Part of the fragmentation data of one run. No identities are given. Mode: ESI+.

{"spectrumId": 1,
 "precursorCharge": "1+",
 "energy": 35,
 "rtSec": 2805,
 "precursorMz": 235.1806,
 "peaks": [[86.0165, 1.000], [87.0486, 0.061]]}

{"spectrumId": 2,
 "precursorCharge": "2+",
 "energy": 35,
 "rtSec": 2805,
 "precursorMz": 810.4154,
 "peaks": [[736.6158, 1.000], [679.8762, 0.280], [801.9849, 0.278], [680.5367, 0.201], [737.6199, 0.173], [1164.5392, 0.163], [1165.4949, 0.124], [722.5947, 0.111], [787.8521, 0.094], [788.5923, 0.094], [666.5557, 0.089], [1065.4758, 0.073], [1221.5784, 0.067], [794.0115, 0.056]]}

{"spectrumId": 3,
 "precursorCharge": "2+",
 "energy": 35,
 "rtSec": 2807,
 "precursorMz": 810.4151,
 "peaks": [[736.6043, 1.000], [680.1091, 0.552], [1164.4402, 0.192], [737.5264, 0.184], [722.6804, 0.140], [801.8701, 0.124], [1165.5291, 0.121], [787.8483, 0.093], [681.1280, 0.088], [788.6450, 0.087], [666.5903, 0.085], [665.8325, 0.084], [1221.4714, 0.081], [1065.3816, 0.081]]}

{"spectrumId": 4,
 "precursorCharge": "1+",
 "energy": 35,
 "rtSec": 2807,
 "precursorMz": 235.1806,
 "peaks": [[86.0586, 1.000], [87.0461, 0.064]]}

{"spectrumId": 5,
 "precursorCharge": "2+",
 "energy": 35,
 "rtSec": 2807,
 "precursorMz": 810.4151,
 "peaks": [[736.6078, 1.000], [680.0632, 0.413], [801.7413, 0.248], [737.5767, 0.215], [1164.4475, 0.165], [666.1104, 0.136], [722.6311, 0.120], [1165.4747, 0.109], [681.0276, 0.101], [788.6385, 0.095], [787.8472, 0.088], [802.4962, 0.087], [1065.4805, 0.073], [793.2552, 0.063]]}

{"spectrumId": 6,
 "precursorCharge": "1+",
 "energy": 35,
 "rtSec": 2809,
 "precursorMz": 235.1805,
 "peaks": [[86.0376, 1.000], [87.0267, 0.057]]}

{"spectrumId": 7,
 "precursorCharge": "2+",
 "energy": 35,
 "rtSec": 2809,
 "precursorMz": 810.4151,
 "peaks": [[736.5886, 1.000], [679.7881, 0.275], [801.7441, 0.245], [680.4187, 0.242], [737.5258, 0.210], [1164.4753, 0.189], [1165.4684, 0.121], [722.6261, 0.111], [681.1171, 0.106], [788.6029, 0.104], [787.8486, 0.096], [802.5213, 0.093], [1065.4028, 0.093], [665.8815, 0.078]]}

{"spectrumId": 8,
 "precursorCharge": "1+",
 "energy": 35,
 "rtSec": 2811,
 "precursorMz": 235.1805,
 "peaks": [[86.0351, 1.000], [87.0597, 0.056]]}

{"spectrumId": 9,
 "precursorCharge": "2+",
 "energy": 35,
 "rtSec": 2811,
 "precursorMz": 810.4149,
 "peaks": [[736.5718, 1.000], [680.0593, 0.504], [801.7926, 0.268], [1164.4574, 0.198], [737.5806, 0.195], [722.6437, 0.155], [666.0567, 0.121], [1165.5067, 0.113], [788.6014, 0.112], [1065.4978, 0.096], [681.1389, 0.093], [787.7750, 0.084], [1221.4520, 0.067], [802.5311, 0.059]]}

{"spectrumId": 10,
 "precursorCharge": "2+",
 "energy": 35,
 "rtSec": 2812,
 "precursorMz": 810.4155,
 "peaks": [[737.0716, 1.000], [736.3250, 0.832], [680.0206, 0.790], [1164.4338, 0.311], [666.1215, 0.233], [802.0587, 0.223], [1165.5261, 0.197], [722.5967, 0.197], [681.0247, 0.184], [788.5198, 0.164], [787.7855, 0.141], [1065.4460, 0.129], [1221.4622, 0.111], [793.0267, 0.096]]}

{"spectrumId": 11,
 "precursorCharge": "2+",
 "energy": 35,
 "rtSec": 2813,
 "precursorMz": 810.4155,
 "peaks": [[737.1362, 1.000], [736.3934, 0.893], [680.0703, 0.736], [801.7574, 0.359], [1164.4504, 0.259], [788.0709, 0.224], [666.0302, 0.224], [1165.4434, 0.193], [681.0413, 0.173], [1221.4790, 0.131], [802.5733, 0.129], [1065.4907, 0.123], [723.0500, 0.116], [722.3702, 0.088]]}

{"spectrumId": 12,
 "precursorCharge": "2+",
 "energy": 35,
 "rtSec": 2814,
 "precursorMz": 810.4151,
 "peaks": [[736.5687, 1.000], [680.0747, 0.480], [1164.4689, 0.168], [737.5923, 0.166], [722.6393, 0.119], [666.0572, 0.116], [1165.4983, 0.114], [681.0877, 0.103], [787.7897, 0.081], [788.5189, 0.078], [802.0832, 0.077], [1065.3948, 0.077], [1221.5024, 0.067], [1222.5129, 0.056]]}

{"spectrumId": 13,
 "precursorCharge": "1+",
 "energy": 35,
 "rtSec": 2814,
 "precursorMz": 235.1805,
 "peaks": [[86.0131, 1.000], [87.1153, 0.060]]}

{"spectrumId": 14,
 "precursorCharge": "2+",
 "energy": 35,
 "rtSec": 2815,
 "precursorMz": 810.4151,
 "peaks": [[736.6168, 1.000], [680.5045, 0.328], [679.7899, 0.249], [801.7592, 0.236], [737.5120, 0.224], [1164.3770, 0.181], [788.0803, 0.151], [722.6672, 0.120], [1165.5599, 0.112], [666.6242, 0.083], [1221.5342, 0.083], [1065.3790, 0.074], [665.8423, 0.073], [802.5207, 0.066]]}

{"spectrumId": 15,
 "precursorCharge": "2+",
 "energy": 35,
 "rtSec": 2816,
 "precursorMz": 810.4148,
 "peaks": [[737.0084, 1.000], [736.3171, 0.933], [679.8741, 0.522], [680.5735, 0.451], [1164.4364, 0.304], [788.0588, 0.247], [666.1221, 0.213], [801.9068, 0.200], [1165.5208, 0.190], [1065.4312, 0.140], [723.0729, 0.128], [1221.4514, 0.115], [722.3006, 0.106], [793.2059, 0.100]]}

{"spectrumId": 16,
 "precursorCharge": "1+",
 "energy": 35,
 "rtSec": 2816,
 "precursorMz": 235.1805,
 "peaks": [[86.0489, 1.000], [87.1185, 0.053]]}

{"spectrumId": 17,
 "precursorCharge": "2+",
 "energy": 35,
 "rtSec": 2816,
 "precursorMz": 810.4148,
 "peaks": [[737.1068, 1.000], [736.3458, 0.777], [680.0504, 0.726], [801.7894, 0.389], [1164.4088, 0.289], [1165.4717, 0.176], [666.0159, 0.175], [788.5707, 0.148], [681.0246, 0.141], [722.5209, 0.141], [787.8467, 0.140], [802.5822, 0.121], [1065.3774, 0.110], [1221.5983, 0.104]]}

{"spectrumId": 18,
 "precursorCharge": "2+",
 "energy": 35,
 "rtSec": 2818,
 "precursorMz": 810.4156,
 "peaks": [[737.0497, 1.000], [736.2953, 0.770], [680.0822, 0.728], [801.8670, 0.403], [1164.3898, 0.263], [788.1408, 0.244], [722.6000, 0.210], [681.0378, 0.172], [1165.4955, 0.172], [666.5961, 0.130], [1065.4352, 0.126], [1221.5516, 0.119], [665.7845, 0.102], [738.0560, 0.090]]}

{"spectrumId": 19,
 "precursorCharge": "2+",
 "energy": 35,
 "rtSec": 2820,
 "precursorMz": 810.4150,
 "peaks": [[736.5633, 1.000], [680.0406, 0.475], [737.4997, 0.211], [1164.4165, 0.210], [788.0933, 0.166], [722.5833, 0.138], [801.8057, 0.128], [666.0714, 0.128], [1165.4729, 0.108], [681.0211, 0.093], [1221.4761, 0.079], [1065.4324, 0.075], [793.1402, 0.068], [1222.5040, 0.066]]}

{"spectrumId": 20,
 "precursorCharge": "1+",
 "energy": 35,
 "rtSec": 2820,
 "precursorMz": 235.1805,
 "peaks": [[86.0412, 1.000], [87.0623, 0.054]]}

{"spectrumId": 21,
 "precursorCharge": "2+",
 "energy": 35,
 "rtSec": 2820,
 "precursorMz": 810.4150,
 "peaks": [[737.0402, 1.000], [736.3169, 0.822], [680.0572, 0.709], [801.9520, 0.430], [1164.4570, 0.281], [788.1032, 0.258], [722.6369, 0.216], [666.0226, 0.205], [1165.5518, 0.169], [681.0451, 0.153], [1221.5544, 0.128], [1065.4301, 0.122], [793.2391, 0.103], [738.0475, 0.069]]}

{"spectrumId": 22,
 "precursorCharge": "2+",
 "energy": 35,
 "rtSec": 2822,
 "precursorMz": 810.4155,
 "peaks": [[736.6298, 1.000], [680.0928, 0.522], [1164.4659, 0.190], [737.5862, 0.161], [666.1054, 0.127], [1165.5012, 0.115], [801.7506, 0.110], [681.0508, 0.103], [787.8027, 0.096], [788.6261, 0.088], [793.4124, 0.086], [1065.4122, 0.084], [723.1141, 0.080], [1221.4807, 0.072]]}

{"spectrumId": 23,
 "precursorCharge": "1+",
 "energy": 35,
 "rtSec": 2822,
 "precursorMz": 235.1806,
 "peaks": [[86.0599, 1.000], [87.0596, 0.057]]}

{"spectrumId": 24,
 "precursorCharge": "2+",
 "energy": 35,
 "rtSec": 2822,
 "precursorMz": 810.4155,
 "peaks": [[736.5633, 1.000], [680.0683, 0.438], [801.7963, 0.291], [737.5528, 0.240], [1164.4752, 0.205], [788.1011, 0.178], [1165.4600, 0.128], [666.1104, 0.128], [722.5517, 0.117], [681.0186, 0.114], [1065.4171, 0.103], [802.5140, 0.072], [1221.4672, 0.065], [1222.4498, 0.053]]}

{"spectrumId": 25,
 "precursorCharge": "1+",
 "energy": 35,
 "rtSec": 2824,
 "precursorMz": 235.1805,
 "peaks": [[86.0368, 1.000], [87.0443, 0.052]]}

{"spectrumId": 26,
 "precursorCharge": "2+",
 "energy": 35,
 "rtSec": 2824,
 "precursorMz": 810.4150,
 "peaks": [[737.1429, 1.000], [736.3172, 0.835], [680.0391, 0.733], [801.7864, 0.436], [1164.4893, 0.298], [681.0205, 0.187], [723.0527, 0.155], [788.4721, 0.152], [1165.4714, 0.149], [666.5372, 0.129], [1065.4287, 0.121], [1221.5079, 0.111], [665.8713, 0.108], [802.5353, 0.107]]}

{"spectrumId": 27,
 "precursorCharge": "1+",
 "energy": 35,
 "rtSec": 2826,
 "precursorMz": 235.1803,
 "peaks": [[86.0611, 1.000], [87.1152, 0.065]]}

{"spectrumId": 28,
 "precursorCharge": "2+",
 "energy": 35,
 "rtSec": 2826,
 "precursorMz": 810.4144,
 "peaks": [[736.3461, 1.000], [680.0891, 0.814], [736.9523, 0.651], [801.8146, 0.371], [1164.4434, 0.300], [737.5710, 0.289], [788.1203, 0.252], [666.0776, 0.197], [722.6401, 0.183], [681.0432, 0.172], [1165.4514, 0.172], [1065.4485, 0.120], [1221.4895, 0.120], [802.5605, 0.109]]}

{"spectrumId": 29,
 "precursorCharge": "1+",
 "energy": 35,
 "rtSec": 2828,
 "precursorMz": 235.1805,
 "peaks": [[86.0520, 1.000], [87.0517, 0.059]]}

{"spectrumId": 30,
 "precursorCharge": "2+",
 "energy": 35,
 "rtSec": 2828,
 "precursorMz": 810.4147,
 "peaks": [[736.6125, 1.000], [680.0746, 0.464], [801.7857, 0.243], [737.5203, 0.214], [1164.4453, 0.188], [722.6357, 0.131], [1165.4053, 0.114], [681.0865, 0.103], [788.6208, 0.081], [787.8243, 0.080], [1065.4817, 0.080], [665.9236, 0.079], [1221.4703, 0.071], [1222.5524, 0.062]]}

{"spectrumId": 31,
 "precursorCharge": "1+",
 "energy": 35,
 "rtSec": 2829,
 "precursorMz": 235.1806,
 "peaks": [[86.0489, 1.000], [87.0947, 0.059]]}

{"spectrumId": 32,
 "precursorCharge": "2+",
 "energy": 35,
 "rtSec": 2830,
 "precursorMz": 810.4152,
 "peaks": [[736.6202, 1.000], [680.5638, 0.311], [801.8049, 0.239], [679.7592, 0.233], [737.5693, 0.180], [1164.4351, 0.175], [722.6299, 0.128], [1165.4861, 0.118], [788.6253, 0.105], [787.9159, 0.098], [1065.4250, 0.075], [666.5997, 0.071], [1221.5010, 0.071], [665.8115, 0.062]]}

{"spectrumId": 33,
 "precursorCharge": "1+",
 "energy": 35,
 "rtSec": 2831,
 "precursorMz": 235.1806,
 "peaks": [[86.0358, 1.000], [86.9965, 0.052]]}

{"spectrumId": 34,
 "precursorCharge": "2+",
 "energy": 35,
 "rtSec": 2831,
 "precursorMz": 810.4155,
 "peaks": [[736.5625, 1.000], [680.0363, 0.493], [802.0085, 0.253], [1164.4744, 0.194], [788.0594, 0.169], [737.4408, 0.167], [666.0441, 0.133], [722.6127, 0.118], [1165.5344, 0.111], [680.9014, 0.080], [1065.4224, 0.076], [1221.4913, 0.074], [793.6314, 0.054], [801.3517, 0.047]]}

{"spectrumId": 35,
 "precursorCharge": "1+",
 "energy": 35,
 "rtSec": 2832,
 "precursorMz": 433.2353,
 "peaks": [[335.2937, 1.000], [415.1150, 0.418], [261.1946, 0.303], [243.2707, 0.085], [313.3343, 0.043], [173.1349, 0.021]]}

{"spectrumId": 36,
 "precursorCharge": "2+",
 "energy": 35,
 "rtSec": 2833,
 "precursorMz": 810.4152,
 "peaks": [[736.5902, 1.000], [680.0392, 0.454], [1164.4742, 0.167], [737.6129, 0.153], [722.6494, 0.134], [1165.5229, 0.114], [788.5908, 0.112], [666.0482, 0.111], [801.7739, 0.103], [681.0615, 0.099], [787.8171, 0.083], [1065.4561, 0.079], [1221.4000, 0.070], [793.5624, 0.056]]}

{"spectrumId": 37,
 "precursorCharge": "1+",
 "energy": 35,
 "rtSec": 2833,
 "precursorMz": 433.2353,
 "peaks": [[335.2681, 1.000], [415.0786, 0.366], [261.2273, 0.272], [243.2326, 0.070], [317.3321, 0.040]]}

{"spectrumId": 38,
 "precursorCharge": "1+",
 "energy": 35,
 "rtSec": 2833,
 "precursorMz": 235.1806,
 "peaks": [[86.0491, 1.000], [87.1457, 0.060]]}

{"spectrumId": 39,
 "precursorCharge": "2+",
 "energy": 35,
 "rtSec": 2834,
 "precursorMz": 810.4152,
 "peaks": [[737.0814, 1.000], [680.3206, 0.722], [802.2914, 0.488], [736.3751, 0.223], [1165.5459, 0.213], [722.9080, 0.192], [1164.5895, 0.132], [788.2286, 0.122], [666.2614, 0.118], [803.1201, 0.098], [1222.5420, 0.095], [1066.4795, 0.088], [788.9222, 0.079], [1065.4590, 0.064]]}

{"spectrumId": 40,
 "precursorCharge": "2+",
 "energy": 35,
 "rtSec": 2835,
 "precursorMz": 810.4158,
 "peaks": [[736.5689, 1.000], [680.0797, 0.490], [737.5285, 0.177], [1164.4443, 0.164], [801.8382, 0.136], [1165.4958, 0.111], [722.6080, 0.108], [788.5487, 0.099], [787.7781, 0.099], [666.0717, 0.098], [1065.4509, 0.086], [680.8945, 0.084], [1221.5197, 0.065], [793.1992, 0.061]]}

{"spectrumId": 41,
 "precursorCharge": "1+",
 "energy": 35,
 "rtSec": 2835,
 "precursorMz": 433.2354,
 "peaks": [[335.2559, 1.000], [415.0886, 0.361], [261.2296, 0.250], [243.2003, 0.073], [317.3544, 0.036], [173.1238, 0.022]]}

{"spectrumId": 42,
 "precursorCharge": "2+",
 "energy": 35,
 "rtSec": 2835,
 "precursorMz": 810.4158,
 "peaks": [[736.8937, 1.000], [802.2538, 0.439], [680.1942, 0.435], [1165.4883, 0.179], [680.9814, 0.125], [788.2846, 0.122], [722.7598, 0.110], [1164.4149, 0.104], [666.5651, 0.092], [1066.4250, 0.079], [1166.5427, 0.066], [1222.5430, 0.062], [803.0668, 0.062], [728.0897, 0.061]]}

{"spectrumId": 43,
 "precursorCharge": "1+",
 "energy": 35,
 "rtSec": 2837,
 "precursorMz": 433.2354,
 "peaks": [[335.2652, 1.000], [415.0762, 0.352], [261.2010, 0.265], [243.2017, 0.081], [317.3247, 0.042]]}

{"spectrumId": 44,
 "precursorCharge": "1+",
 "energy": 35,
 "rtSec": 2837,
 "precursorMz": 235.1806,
 "peaks": [[86.0160, 1.000], [87.1162, 0.062]]}

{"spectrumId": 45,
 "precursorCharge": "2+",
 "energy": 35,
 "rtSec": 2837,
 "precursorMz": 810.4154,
 "peaks": [[736.6296, 1.000], [680.1358, 0.563], [801.7973, 0.389], [802.4979, 0.247], [1164.4343, 0.191], [737.4435, 0.181], [722.6998, 0.152], [1165.4950, 0.148], [788.5469, 0.126], [666.5775, 0.106], [665.8698, 0.089], [1065.4797, 0.081], [681.0849, 0.080], [1221.5050, 0.077]]}

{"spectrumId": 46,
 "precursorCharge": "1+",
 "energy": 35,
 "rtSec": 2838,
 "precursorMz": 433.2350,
 "peaks": [[335.2884, 1.000], [415.1177, 0.317], [261.2190, 0.274], [243.2511, 0.070], [317.2856, 0.039]]}

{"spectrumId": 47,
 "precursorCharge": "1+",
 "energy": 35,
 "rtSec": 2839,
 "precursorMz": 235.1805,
 "peaks": [[86.0265, 1.000], [87.0356, 0.058]]}

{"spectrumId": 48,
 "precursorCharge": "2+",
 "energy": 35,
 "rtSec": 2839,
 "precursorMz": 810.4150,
 "peaks": [[736.6501, 1.000], [680.1457, 0.548], [802.4716, 0.358], [801.8088, 0.288], [737.4464, 0.233], [1164.4266, 0.193], [1165.4717, 0.184], [788.2249, 0.167], [666.1399, 0.156], [722.7870, 0.147], [680.9605, 0.130], [1065.4675, 0.084], [1222.5448, 0.080], [1221.4395, 0.076]]}

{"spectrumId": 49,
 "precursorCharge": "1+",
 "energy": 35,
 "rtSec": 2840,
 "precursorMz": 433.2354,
 "peaks": [[335.2400, 1.000], [415.1234, 0.348], [261.2195, 0.260], [243.2586, 0.079], [317.3585, 0.036], [336.2939, 0.027]]}

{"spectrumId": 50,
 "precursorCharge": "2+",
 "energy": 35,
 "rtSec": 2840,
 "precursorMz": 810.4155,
 "peaks": [[736.5944, 1.000], [680.0979, 0.539], [1164.4109, 0.205], [737.5177, 0.187], [1165.4951, 0.126], [801.7020, 0.121], [722.6448, 0.112], [681.0320, 0.103], [787.8248, 0.098], [1065.4395, 0.097], [788.6087, 0.084], [665.8798, 0.083], [1221.4843, 0.077], [666.5429, 0.071]]}

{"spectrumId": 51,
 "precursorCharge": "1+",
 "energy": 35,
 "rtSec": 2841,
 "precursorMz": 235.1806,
 "peaks": [[86.0492, 1.000], [87.0861, 0.062]]}

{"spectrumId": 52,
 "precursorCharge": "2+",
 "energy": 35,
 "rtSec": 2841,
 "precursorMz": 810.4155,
 "peaks": [[737.0022, 1.000], [802.1157, 0.660], [680.1412, 0.604], [736.3144, 0.363], [1165.4524, 0.233], [666.3633, 0.190], [722.7333, 0.182], [1164.4236, 0.180], [788.6420, 0.157], [680.9227, 0.137], [1066.4316, 0.091], [1065.4308, 0.084], [787.9725, 0.081], [1166.4750, 0.074]]}

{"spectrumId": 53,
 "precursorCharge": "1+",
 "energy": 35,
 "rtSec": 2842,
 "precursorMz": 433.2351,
 "peaks": [[335.2904, 1.000], [415.1759, 0.271], [261.2459, 0.248], [317.3755, 0.033]]}

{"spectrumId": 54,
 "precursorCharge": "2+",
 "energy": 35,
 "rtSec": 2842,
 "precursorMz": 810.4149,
 "peaks": [[736.5391, 1.000], [679.7664, 0.310], [680.5089, 0.292], [737.5093, 0.207], [1164.4438, 0.196], [666.0519, 0.146], [1165.4907, 0.135], [802.0591, 0.103], [787.8680, 0.102], [788.7384, 0.080], [1065.4194, 0.079], [1221.4282, 0.076], [723.1043, 0.074], [722.3550, 0.072]]}

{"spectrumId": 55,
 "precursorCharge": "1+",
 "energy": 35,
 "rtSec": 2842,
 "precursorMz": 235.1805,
 "peaks": [[86.0216, 1.000], [87.0545, 0.056]]}

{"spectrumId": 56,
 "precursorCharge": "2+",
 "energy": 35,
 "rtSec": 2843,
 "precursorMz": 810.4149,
 "peaks": [[736.6766, 1.000], [802.0522, 0.567], [680.0996, 0.529], [737.4037, 0.195], [1164.4357, 0.173], [1165.4259, 0.157], [666.1383, 0.145], [788.1583, 0.134], [680.9995, 0.123], [723.0615, 0.109], [1065.4395, 0.080], [1222.4948, 0.074], [1221.4822, 0.064], [1066.4480, 0.060]]}

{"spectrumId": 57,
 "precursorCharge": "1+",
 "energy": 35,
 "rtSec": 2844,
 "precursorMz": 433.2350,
 "peaks": [[335.2846, 1.000], [415.0984, 0.353], [261.1808, 0.247], [243.2337, 0.072], [317.3917, 0.036], [336.3609, 0.026]]}

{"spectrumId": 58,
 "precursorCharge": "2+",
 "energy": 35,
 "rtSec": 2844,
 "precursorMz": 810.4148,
 "peaks": [[736.5698, 1.000], [680.0859, 0.570], [737.4940, 0.200], [1164.4517, 0.195], [801.8149, 0.172], [722.6012, 0.161], [666.1320, 0.159], [788.0168, 0.151], [1165.4611, 0.121], [1221.4978, 0.099], [681.0906, 0.091], [1065.4358, 0.087], [1066.4050, 0.069], [793.6178, 0.063]]}

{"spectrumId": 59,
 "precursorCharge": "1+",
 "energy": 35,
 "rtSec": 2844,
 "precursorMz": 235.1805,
 "peaks": [[86.0347, 1.000], [87.0265, 0.056]]}

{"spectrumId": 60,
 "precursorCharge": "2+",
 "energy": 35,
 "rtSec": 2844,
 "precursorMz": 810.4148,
 "peaks": [[736.6709, 1.000], [802.0690, 0.549], [680.5211, 0.379], [679.8323, 0.258], [737.4803, 0.166], [1164.4858, 0.161], [1165.5188, 0.152], [788.5472, 0.131], [666.1018, 0.130], [723.1127, 0.106], [1065.4441, 0.091], [1221.4905, 0.076], [1222.4449, 0.067], [793.8102, 0.066]]}

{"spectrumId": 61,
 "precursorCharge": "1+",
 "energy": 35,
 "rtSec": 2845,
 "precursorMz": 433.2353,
 "peaks": [[335.2612, 1.000], [415.0910, 0.352], [261.2309, 0.255], [243.2249, 0.080], [317.3588, 0.036]]}

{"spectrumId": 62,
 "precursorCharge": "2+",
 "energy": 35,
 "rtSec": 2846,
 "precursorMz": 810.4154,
 "peaks": [[736.5891, 1.000], [680.0438, 0.532], [1164.5012, 0.208], [737.5934, 0.193], [788.0527, 0.173], [801.7439, 0.141], [680.9713, 0.131], [1165.4573, 0.116], [1065.4639, 0.093], [665.8644, 0.091], [723.0681, 0.088], [666.5003, 0.073], [1221.4991, 0.073], [1222.5317, 0.068]]}

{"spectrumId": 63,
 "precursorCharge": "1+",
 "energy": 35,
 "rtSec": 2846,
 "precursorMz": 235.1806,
 "peaks": [[86.0387, 1.000], [87.0507, 0.061]]}

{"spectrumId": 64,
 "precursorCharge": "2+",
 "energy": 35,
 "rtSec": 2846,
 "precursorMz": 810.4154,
 "peaks": [[737.0046, 1.000], [802.1368, 0.715], [680.1300, 0.612], [736.3030, 0.401], [1165.4824, 0.246], [1164.4404, 0.193], [666.1707, 0.182], [722.7154, 0.168], [788.2383, 0.154], [680.9648, 0.124], [1222.5150, 0.100], [1065.3839, 0.089], [1066.4307, 0.082], [1221.4313, 0.073]]}

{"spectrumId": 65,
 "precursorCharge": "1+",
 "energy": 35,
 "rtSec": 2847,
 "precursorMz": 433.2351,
 "peaks": [[335.2702, 1.000], [415.0565, 0.314], [261.2053, 0.265], [243.2981, 0.072], [317.2882, 0.038], [336.3106, 0.022]]}

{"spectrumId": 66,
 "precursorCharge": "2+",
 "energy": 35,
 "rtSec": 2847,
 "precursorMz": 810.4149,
 "peaks": [[736.3945, 1.000], [737.0391, 0.914], [680.0289, 0.867], [1164.4182, 0.349], [801.8153, 0.241], [681.0330, 0.233], [666.0851, 0.199], [1165.5122, 0.182], [788.5575, 0.168], [787.7647, 0.168], [1065.4041, 0.144], [1221.4768, 0.136], [723.0670, 0.135], [722.3530, 0.118]]}

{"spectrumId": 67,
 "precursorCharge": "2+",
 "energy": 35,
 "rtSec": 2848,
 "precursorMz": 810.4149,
 "peaks": [[737.0405, 1.000], [736.3701, 0.551], [801.8992, 0.527], [680.3839, 0.402], [679.7380, 0.320], [802.5892, 0.282], [788.3605, 0.249], [1164.4548, 0.228], [1165.4615, 0.212], [666.1081, 0.193], [722.7198, 0.164], [681.0712, 0.140], [1065.4773, 0.096], [1222.4771, 0.094]]}

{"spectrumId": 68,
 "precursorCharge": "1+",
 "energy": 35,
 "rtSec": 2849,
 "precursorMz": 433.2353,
 "peaks": [[335.3017, 1.000], [415.0769, 0.321], [261.2654, 0.267], [243.2204, 0.082], [336.3892, 0.025]]}

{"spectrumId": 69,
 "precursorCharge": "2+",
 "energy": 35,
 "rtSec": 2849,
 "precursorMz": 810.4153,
 "peaks": [[737.0538, 1.000], [680.2940, 0.993], [736.3640, 0.989], [1164.4377, 0.307], [788.0705, 0.208], [801.7814, 0.200], [1165.4442, 0.177], [722.3141, 0.144], [1065.4019, 0.142], [666.4870, 0.141], [1221.4839, 0.140], [723.1278, 0.129], [665.8262, 0.110], [788.9470, 0.091]]}

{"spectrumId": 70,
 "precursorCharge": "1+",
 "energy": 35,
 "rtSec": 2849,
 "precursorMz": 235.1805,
 "peaks": [[86.0668, 1.000], [87.0933, 0.061]]}

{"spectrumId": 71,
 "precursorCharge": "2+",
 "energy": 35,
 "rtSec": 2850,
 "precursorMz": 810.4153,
 "peaks": [[736.6782, 1.000], [802.2211, 0.423], [680.5627, 0.365], [679.8354, 0.244], [788.3934, 0.188], [1164.4182, 0.178], [1165.4471, 0.151], [737.4813, 0.149], [666.1840, 0.141], [722.7154, 0.137], [801.5667, 0.090], [1221.4799, 0.075], [1065.4720, 0.075], [1222.5294, 0.073]]}

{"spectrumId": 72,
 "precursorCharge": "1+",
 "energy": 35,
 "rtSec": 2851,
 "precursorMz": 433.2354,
 "peaks": [[335.2339, 1.000], [415.0932, 0.333], [261.2375, 0.274], [243.2605, 0.073], [317.3086, 0.037]]}

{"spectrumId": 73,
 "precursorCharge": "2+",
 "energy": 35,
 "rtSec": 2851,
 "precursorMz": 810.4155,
 "peaks": [[736.5992, 1.000], [680.0329, 0.428], [737.5908, 0.169], [1164.4688, 0.164], [722.6455, 0.152], [788.0844, 0.133], [801.8358, 0.130], [666.1872, 0.118], [681.0219, 0.112], [1165.4973, 0.094], [1065.4602, 0.073], [1221.4515, 0.061], [1222.5089, 0.051], [1066.4561, 0.050]]}

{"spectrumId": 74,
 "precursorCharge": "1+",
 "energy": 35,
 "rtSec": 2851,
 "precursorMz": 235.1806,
 "peaks": [[86.0409, 1.000], [87.0436, 0.056]]}

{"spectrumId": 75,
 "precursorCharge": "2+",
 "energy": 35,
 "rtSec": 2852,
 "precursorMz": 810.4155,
 "peaks": [[737.0244, 1.000], [680.1088, 0.685], [736.3765, 0.569], [801.8469, 0.412], [802.4899, 0.345], [1164.5216, 0.237], [1165.4521, 0.207], [666.1204, 0.200], [722.7379, 0.185], [788.2675, 0.163], [681.0351, 0.157], [1222.5493, 0.104], [1065.4181, 0.100], [1221.4575, 0.096]]}

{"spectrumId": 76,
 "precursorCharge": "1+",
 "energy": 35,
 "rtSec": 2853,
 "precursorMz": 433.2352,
 "peaks": [[335.2417, 1.000], [415.0625, 0.318], [261.2172, 0.265], [243.2808, 0.076], [317.2646, 0.036]]}

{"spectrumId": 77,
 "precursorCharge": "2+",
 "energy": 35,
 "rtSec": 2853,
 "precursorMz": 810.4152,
 "peaks": [[736.5763, 1.000], [680.0749, 0.489], [1164.5270, 0.191], [737.5732, 0.159], [788.0298, 0.146], [722.5391, 0.141], [801.7492, 0.123], [666.1158, 0.119], [681.0644, 0.118], [1165.5256, 0.103], [1065.5093, 0.094], [1221.5598, 0.078], [1066.5078, 0.046], [1222.5432, 0.044]]}

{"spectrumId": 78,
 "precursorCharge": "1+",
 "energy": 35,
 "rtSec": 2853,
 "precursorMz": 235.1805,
 "peaks": [[86.0325, 1.000], [87.1171, 0.065]]}

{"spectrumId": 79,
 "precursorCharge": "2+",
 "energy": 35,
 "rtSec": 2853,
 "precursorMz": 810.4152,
 "peaks": [[736.6483, 1.000], [680.3903, 0.637], [802.4974, 0.343], [801.8056, 0.308], [737.5059, 0.290], [788.3762, 0.215], [666.1710, 0.194], [1164.5212, 0.193], [1165.4971, 0.181], [722.6442, 0.121], [1222.5386, 0.102], [1065.4543, 0.073], [794.1526, 0.070], [1221.5148, 0.064]]}

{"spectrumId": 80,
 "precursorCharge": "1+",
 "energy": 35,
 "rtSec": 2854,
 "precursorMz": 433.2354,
 "peaks": [[335.2444, 1.000], [415.0535, 0.351], [261.2588, 0.254], [243.2037, 0.070], [317.2519, 0.037]]}

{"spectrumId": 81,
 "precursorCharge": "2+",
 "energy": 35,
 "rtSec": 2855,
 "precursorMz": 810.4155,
 "peaks": [[737.0314, 1.000], [736.3171, 0.923], [680.0912, 0.833], [1164.4976, 0.310], [788.0813, 0.245], [801.7177, 0.207], [1165.4945, 0.172], [722.6362, 0.153], [681.1705, 0.136], [1065.4655, 0.136], [666.5901, 0.120], [1221.5353, 0.115], [665.8095, 0.113], [793.4824, 0.102]]}

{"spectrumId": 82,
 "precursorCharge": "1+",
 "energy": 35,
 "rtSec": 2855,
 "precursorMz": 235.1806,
 "peaks": [[86.0362, 1.000], [87.0533, 0.058]]}

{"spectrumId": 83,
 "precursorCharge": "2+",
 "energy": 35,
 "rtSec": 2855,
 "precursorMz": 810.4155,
 "peaks": [[736.7555, 1.000], [802.1977, 0.527], [680.6248, 0.512], [737.4579, 0.345], [679.8585, 0.237], [1165.4321, 0.219], [666.5701, 0.149], [1164.5200, 0.148], [788.2339, 0.143], [722.7625, 0.137], [789.0303, 0.099], [1066.4236, 0.087], [1222.5793, 0.079], [803.0394, 0.079]]}

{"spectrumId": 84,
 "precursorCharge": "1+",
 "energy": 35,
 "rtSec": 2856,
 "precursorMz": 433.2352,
 "peaks": [[335.3020, 1.000], [415.0945, 0.323], [261.2207, 0.258], [243.2464, 0.079], [317.3375, 0.030]]}

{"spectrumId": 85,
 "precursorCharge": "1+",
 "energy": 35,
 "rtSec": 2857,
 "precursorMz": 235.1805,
 "peaks": [[86.0232, 1.000], [87.0916, 0.057]]}

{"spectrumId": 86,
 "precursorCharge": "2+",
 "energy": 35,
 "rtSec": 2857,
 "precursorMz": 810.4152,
 "peaks": [[737.0093, 1.000], [802.0485, 0.789], [736.3898, 0.578], [680.5318, 0.508], [679.8309, 0.341], [1164.3965, 0.237], [666.1434, 0.207], [1165.5020, 0.202], [788.5204, 0.174], [723.1269, 0.128], [1065.4812, 0.109], [722.3874, 0.102], [1221.5151, 0.092], [1222.5267, 0.080]]}

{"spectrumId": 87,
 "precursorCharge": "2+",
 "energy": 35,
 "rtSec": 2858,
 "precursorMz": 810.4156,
 "peaks": [[736.5458, 1.000], [680.5206, 0.293], [679.7230, 0.266], [1164.5815, 0.217], [788.0630, 0.179], [737.5018, 0.172], [801.8267, 0.144], [665.9711, 0.126], [723.1418, 0.093], [1165.5643, 0.085], [1221.4969, 0.078], [1065.4136, 0.075], [722.3593, 0.061], [1222.4656, 0.055]]}

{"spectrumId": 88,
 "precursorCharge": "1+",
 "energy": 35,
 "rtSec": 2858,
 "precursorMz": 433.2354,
 "peaks": [[335.2423, 1.000], [415.0865, 0.349], [261.2322, 0.264], [243.2054, 0.080], [317.2879, 0.035]]}

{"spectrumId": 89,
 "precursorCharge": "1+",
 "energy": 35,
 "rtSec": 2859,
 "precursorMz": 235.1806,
 "peaks": [[86.0602, 1.000], [87.0601, 0.058]]}

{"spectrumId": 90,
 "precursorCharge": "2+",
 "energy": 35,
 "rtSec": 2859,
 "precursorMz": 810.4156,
 "peaks": [[737.0344, 1.000], [802.1595, 0.802], [680.5156, 0.589], [736.3195, 0.500], [679.7692, 0.254], [1165.4882, 0.221], [1164.3999, 0.213], [788.2189, 0.191], [666.5528, 0.147], [722.9381, 0.138], [1065.4990, 0.097], [1221.5334, 0.087], [1066.4679, 0.085], [1222.5641, 0.085]]}

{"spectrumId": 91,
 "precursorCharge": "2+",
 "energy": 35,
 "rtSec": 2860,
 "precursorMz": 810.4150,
 "peaks": [[736.5502, 1.000], [680.0447, 0.450], [737.5439, 0.221], [1164.4512, 0.188], [666.2336, 0.157], [722.6000, 0.121], [802.0276, 0.115], [681.0753, 0.114], [788.6524, 0.107], [1165.5247, 0.103], [787.8185, 0.089], [1065.3599, 0.082], [1221.4901, 0.075], [793.1036, 0.070]]}

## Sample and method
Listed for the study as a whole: Jatropha curcas, blank sample
Mass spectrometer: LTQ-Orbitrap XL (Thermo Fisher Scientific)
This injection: organism: Jatropha curcas; tissue: fruit; isolate: KDRI2022_SE15_JC0003; dev stage: stage 3
Study: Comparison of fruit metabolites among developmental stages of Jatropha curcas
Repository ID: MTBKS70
